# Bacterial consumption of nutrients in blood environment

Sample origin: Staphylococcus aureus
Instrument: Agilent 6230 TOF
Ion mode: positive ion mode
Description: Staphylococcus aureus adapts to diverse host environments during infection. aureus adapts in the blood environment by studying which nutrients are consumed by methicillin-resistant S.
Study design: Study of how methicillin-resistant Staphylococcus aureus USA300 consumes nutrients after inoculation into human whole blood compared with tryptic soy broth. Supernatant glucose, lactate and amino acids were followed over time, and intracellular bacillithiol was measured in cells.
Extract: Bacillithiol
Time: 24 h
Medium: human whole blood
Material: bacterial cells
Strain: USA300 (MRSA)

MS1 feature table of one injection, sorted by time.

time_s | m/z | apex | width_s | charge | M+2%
179 | 230.121 | 9.4e3 | 7 | - | -
179 | 520.435 | 8.2e3 | 138 | - | -
179 | 299.058 | 7.7e3 | 30 | - | -
180 | 482.407 | 2.4e4 | 211 | 1 | -
180 | 263.059 | 2.0e4 | 79 | - | -
180 | 115.088 | 1.1e4 | 77 | - | -
180 | 187.049 | 9.8e3 | 18 | - | -
180 | 504.321 | 9.3e3 | 9 | - | -
181 | 226.122 | 1.1e4 | 7 | - | -
181 | 90.090 | 9.9e3 | 8 | - | -
181 | 434.323 | 9.8e3 | 66 | - | -
182 | 480.313 | 4.7e4 | 12 | 1 | -
182 | 538.345 | 2.4e4 | 60 | - | -
182 | 531.394 | 1.9e4 | 173 | - | -
182 | 104.072 | 1.7e4 | 98 | - | -
182 | 434.311 | 9.3e3 | 12 | - | -
182 | 587.162 | 7.8e3 | 9 | - | -
183 | 181.102 | 3.9e4 | 14 | - | -
183 | 581.352 | 1.7e4 | 14 | - | -
183 | 785.507 | 1.1e4 | 14 | - | -
183 | 165.105 | 1.1e4 | 11 | - | -
183 | 413.307 | 1.0e4 | 10 | - | -
183 | 295.213 | 8.5e3 | 20 | - | -
184 | 792.606 | 2.6e4 | 106 | - | -
184 | 216.101 | 1.9e4 | 36 | - | -
184 | 400.131 | 1.8e4 | 193 | - | -
184 | 589.468 | 1.4e4 | 140 | - | -
184 | 367.102 | 1.2e4 | 10 | - | -
184 | 415.298 | 8.9e3 | 79 | - | -
184 | 165.144 | 8.3e3 | 18 | - | -
184 | 430.325 | 8.1e3 | 82 | - | -
185 | 399.308 | 4.0e4 | 52 | - | -
185 | 259.218 | 2.2e4 | 7 | - | -
185 | 207.119 | 1.5e4 | 7 | - | -
185 | 273.169 | 9.8e3 | 18 | - | -
185 | 142.106 | 9.4e3 | 6 | - | -
185 | 214.255 | 9.0e3 | 75 | - | -
186 | 90.085 | 9.9e3 | 10 | - | -
187 | 74.060 | 4.2e4 | 97 | - | -
188 | 478.297 | 4.4e4 | 31 | 1 | -
188 | 279.164 | 2.3e4 | 97 | - | -
188 | 244.195 | 1.1e4 | 23 | - | -
188 | 458.380 | 1.1e4 | 67 | - | -
188 | 490.228 | 8.9e3 | 55 | - | -
189 | 476.319 | 1.4e4 | 6 | - | -
189 | 744.342 | 9.9e3 | 260 | - | -
189 | 413.295 | 9.7e3 | 10 | - | -
189 | 539.345 | 9.1e3 | 58 | - | -
189 | 283.021 | 9.1e3 | 11 | - | -
189 | 921.445 | 8.5e3 | 349 | - | -
189 | 587.277 | 8.2e3 | 219 | - | -
189 | 517.252 | 7.9e3 | 156 | - | -
189 | 503.346 | 7.7e3 | 94 | - | -
190 | 305.157 | 2.1e4 | 8 | - | -
190 | 476.326 | 1.2e4 | 9 | - | -
190 | 280.164 | 9.3e3 | 30 | - | -
190 | 543.047 | 8.5e3 | 41 | - | -
191 | 527.057 | 1.5e4 | 46 | - | -
191 | 291.095 | 1.0e4 | 17 | - | -
191 | 397.230 | 8.5e3 | 8 | - | -
191 | 441.251 | 8.2e3 | 8 | - | -
192 | 176.077 | 1.0e4 | 35 | - | -
192 | 660.313 | 8.9e3 | 91 | - | -
192 | 507.089 | 8.4e3 | 41 | - | -
193 | 293.089 | 3.0e4 | 15 | - | -
193 | 243.122 | 1.4e4 | 7 | - | -
193 | 148.026 | 1.2e4 | 13 | - | -
193 | 518.351 | 1.1e4 | 123 | - | -
193 | 187.055 | 9.0e3 | 11 | - | -
194 | 505.076 | 1.7e4 | 48 | - | -
194 | 450.410 | 1.3e4 | 76 | - | -
194 | 90.086 | 1.1e4 | 7 | - | -
194 | 631.068 | 7.9e3 | 13 | - | -
195 | 787.669 | 4.0e4 | 87 | 1 | 19
195 | 147.028 | 1.6e4 | 26 | - | -
195 | 402.971 | 1.3e4 | 79 | - | -
195 | 511.065 | 1.3e4 | 54 | - | -
195 | 388.260 | 1.2e4 | 50 | - | -
195 | 253.102 | 1.1e4 | 9 | - | -
196 | 815.698 | 3.0e4 | 87 | 1 | -
196 | 718.352 | 1.3e4 | 102 | - | -
196 | 393.214 | 1.0e4 | 38 | - | -
197 | 813.684 | 5.1e4 | 93 | 1 | -
197 | 178.057 | 4.5e4 | 16 | - | -
197 | 286.074 | 2.4e4 | 64 | - | -
197 | 305.103 | 1.2e4 | 7 | - | -
197 | 308.091 | 1.1e4 | 6 | - | -
197 | 283.023 | 9.6e3 | 33 | - | -
197 | 369.258 | 9.5e3 | 29 | - | -
197 | 136.115 | 9.5e3 | 81 | - | -
197 | 304.092 | 8.1e3 | 58 | - | -
198 | 489.082 | 2.8e4 | 42 | - | -
198 | 812.546 | 1.1e4 | 105 | 1 | -
198 | 160.063 | 1.0e4 | 24 | - | -
199 | 295.209 | 9.3e3 | 27 | - | -
200 | 380.259 | 1.7e4 | 11 | - | -
200 | 587.163 | 1.1e4 | 10 | - | -
200 | 631.074 | 8.2e3 | 15 | - | -
201 | 381.088 | 1.6e4 | 14 | - | -
201 | 244.195 | 1.3e4 | 51 | - | -
202 | 207.115 | 3.3e4 | 10 | - | -
203 | 251.076 | 8.2e3 | 13 | - | -
204 | 90.090 | 1.1e4 | 19 | - | -
204 | 230.183 | 9.6e3 | 10 | - | -
205 | 520.349 | 1.1e4 | 23 | - | -
205 | 397.226 | 9.6e3 | 18 | - | -
205 | 556.281 | 8.3e3 | 118 | - | -
206 | 538.340 | 2.1e4 | 19 | - | -
206 | 237.092 | 1.4e4 | 26 | - | -
206 | 273.169 | 1.3e4 | 11 | - | -
206 | 297.291 | 1.1e4 | 101 | - | -
206 | 291.094 | 1.0e4 | 38 | - | -
206 | 549.035 | 9.4e3 | 56 | - | -
207 | 736.544 | 3.8e4 | 104 | - | -
207 | 538.358 | 2.4e4 | 28 | 1 | -
207 | 305.161 | 2.2e4 | 17 | - | -
207 | 663.459 | 1.8e4 | 180 | - | -
207 | 342.336 | 1.4e4 | 92 | - | -
207 | 223.147 | 1.2e4 | 11 | - | -
207 | 525.277 | 9.2e3 | 34 | - | -
208 | 267.028 | 8.6e3 | 78 | - | -
209 | 826.219 | 1.6e4 | 213 | - | -
209 | 300.281 | 8.3e3 | 14 | - | -
211 | 482.278 | 5.2e4 | 95 | - | -
211 | 440.244 | 2.9e4 | 123 | - | -
211 | 533.399 | 2.2e4 | 119 | - | -
211 | 737.546 | 2.2e4 | 89 | 1 | -
211 | 538.391 | 1.6e4 | 19 | - | -
211 | 90.087 | 1.1e4 | 6 | - | -
211 | 501.377 | 9.9e3 | 140 | - | -
211 | 488.363 | 9.7e3 | 159 | - | -
212 | 540.326 | 1.4e4 | 135 | - | -
212 | 580.324 | 1.0e4 | 194 | - | -
212 | 361.150 | 1.0e4 | 23 | - | -
212 | 280.167 | 9.7e3 | 9 | - | -
212 | 157.135 | 9.2e3 | 30 | - | -
213 | 245.092 | 3.7e4 | 8 | - | -
213 | 1084.467 | 1.2e4 | 427 | - | -
213 | 423.232 | 9.5e3 | 56 | - | -
213 | 369.266 | 9.1e3 | 5 | - | -
214 | 318.192 | 2.9e4 | 11 | - | -
214 | 283.044 | 1.1e4 | 6 | - | -
214 | 666.688 | 1.1e4 | 121 | - | -
214 | 251.076 | 1.0e4 | 11 | - | -
214 | 341.266 | 7.8e3 | 35 | - | -
215 | 532.400 | 5.3e4 | 112 | - | -
215 | 517.368 | 1.1e4 | 177 | - | -
215 | 295.211 | 9.3e3 | 12 | - | -
216 | 202.097 | 9.7e3 | 35 | - | -
217 | 472.342 | 1.1e4 | 114 | - | -
217 | 427.219 | 8.7e3 | 60 | - | -
218 | 485.267 | 1.5e4 | 160 | - | -
218 | 441.251 | 9.7e3 | 86 | - | -
218 | 459.323 | 9.5e3 | 25 | - | -
218 | 366.160 | 7.8e3 | 23 | - | -
219 | 422.232 | 2.7e4 | 58 | - | -
219 | 483.283 | 1.7e4 | 100 | - | -
219 | 611.630 | 1.1e4 | 86 | - | -
219 | 458.373 | 7.7e3 | 11 | - | -
220 | 222.108 | 1.2e4 | 17 | - | -
220 | 165.114 | 1.1e4 | 31 | - | -
220 | 526.096 | 7.8e3 | 11 | - | -
221 | 484.261 | 5.3e4 | 229 | - | -
221 | 408.358 | 1.1e4 | 21 | - | -
221 | 397.228 | 1.0e4 | 136 | - | -
221 | 437.248 | 9.5e3 | 10 | - | -
221 | 432.287 | 9.5e3 | 39 | - | -
221 | 280.165 | 9.1e3 | 5 | - | -
221 | 151.106 | 8.3e3 | 15 | - | -
221 | 1085.470 | 8.0e3 | 274 | - | -
222 | 610.627 | 2.6e4 | 89 | - | -
222 | 711.095 | 1.7e4 | 176 | - | -
222 | 770.157 | 1.6e4 | 175 | - | -
222 | 457.436 | 1.3e4 | 109 | 1 | -
222 | 771.153 | 1.3e4 | 176 | - | -
222 | 258.113 | 1.1e4 | 17 | - | -
222 | 165.144 | 8.0e3 | 45 | - | -
223 | 443.340 | 5.2e4 | 181 | - | -
223 | 148.130 | 3.7e4 | 30 | - | -
223 | 426.216 | 3.1e4 | 117 | - | -
223 | 331.213 | 9.0e3 | 58 | - | -
223 | 732.200 | 8.8e3 | 16 | - | -
223 | 415.296 | 8.6e3 | 6 | - | -
224 | 767.157 | 4.0e4 | 178 | - | -
224 | 824.224 | 2.0e4 | 203 | - | -
224 | 570.459 | 1.6e4 | 212 | 1 | -
224 | 434.314 | 1.1e4 | 50 | - | -
224 | 638.658 | 9.5e3 | 99 | - | -
224 | 556.443 | 8.4e3 | 155 | - | -
225 | 593.093 | 2.2e4 | 74 | - | -
225 | 448.257 | 1.7e4 | 230 | - | -
225 | 273.171 | 1.7e4 | 24 | - | -
225 | 457.352 | 1.6e4 | 180 | - | -
225 | 453.216 | 1.2e4 | 183 | - | -
225 | 789.368 | 9.1e3 | 142 | - | -
225 | 794.323 | 8.8e3 | 193 | - | -
226 | 140.107 | 1.2e4 | 41 | - | -
226 | 512.419 | 1.0e4 | 210 | - | -
226 | 293.179 | 8.3e3 | 49 | - | -
227 | 631.066 | 1.0e4 | 64 | - | -
